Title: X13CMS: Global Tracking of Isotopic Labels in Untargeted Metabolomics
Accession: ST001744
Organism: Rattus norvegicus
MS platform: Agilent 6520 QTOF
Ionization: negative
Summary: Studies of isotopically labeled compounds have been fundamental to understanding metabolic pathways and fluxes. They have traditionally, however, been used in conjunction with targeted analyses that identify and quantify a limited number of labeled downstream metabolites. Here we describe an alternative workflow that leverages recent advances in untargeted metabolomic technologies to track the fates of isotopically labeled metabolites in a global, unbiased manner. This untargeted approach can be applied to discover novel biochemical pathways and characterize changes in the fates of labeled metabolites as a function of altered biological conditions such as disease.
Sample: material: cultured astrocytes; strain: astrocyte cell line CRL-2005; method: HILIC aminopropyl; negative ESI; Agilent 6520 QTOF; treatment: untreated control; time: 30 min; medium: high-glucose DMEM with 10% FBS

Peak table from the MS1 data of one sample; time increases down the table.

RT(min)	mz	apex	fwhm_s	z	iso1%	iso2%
42.16	232.918	3.1e3	11	-	-	-
42.20	330.897	6.6e3	35	-	-	-
42.20	291.028	2.6e3	64	-	-	-
42.21	234.912	8.2e3	52	-	-	-
42.21	408.875	2.8e3	28	-	-	-
42.23	196.914	4.8e3	5	-	-	-
42.24	390.865	3.4e3	26	-	-	-
42.26	190.016	3.5e3	48	-	-	-
42.26	112.040	3.2e3	47	-	-	-
42.27	88.988	5.0e3	36	-	-	-
42.32	196.917	4.4e3	6	-	-	-
42.35	133.013	1.1e4	77	-	-	-
42.35	145.013	1.0e4	53	-	-	-
42.51	709.115	6.7e3	31	-	-	-
42.52	634.123	5.7e3	36	-	-	-
42.52	731.095	4.2e3	31	-	-	-
42.52	196.918	3.5e3	26	-	-	-
42.52	191.019	3.0e3	53	-	-	-
42.60	306.070	8.2e3	44	-	-	-
42.63	649.094	3.3e3	36	-	-	-
42.65	305.567	8.6e3	32	-	-	-
42.65	655.102	3.2e3	38	1	34	-
42.65	635.120	3.1e3	35	-	-	-
42.73	195.905	4.2e3	63	-	-	-
42.81	272.881	6.7e3	69	-	-	-
42.99	116.928	5.4e3	74	-	-	-
43.04	247.041	3.5e3	68	-	-	-
43.07	196.924	2.4e3	48	-	-	-
43.09	234.919	2.5e3	91	-	-	-
43.26	232.972	4.2e3	130	-	-	-
43.53	362.048	4.0e3	31	-	-	-
43.62	194.047	2.8e3	27	-	-	-
43.68	194.934	5.0e3	45	-	-	-
44.31	247.047	3.0e3	29	-	-	-
44.39	261.068	2.4e3	25	-	-	-
44.78	194.931	4.4e3	11	-	-	-
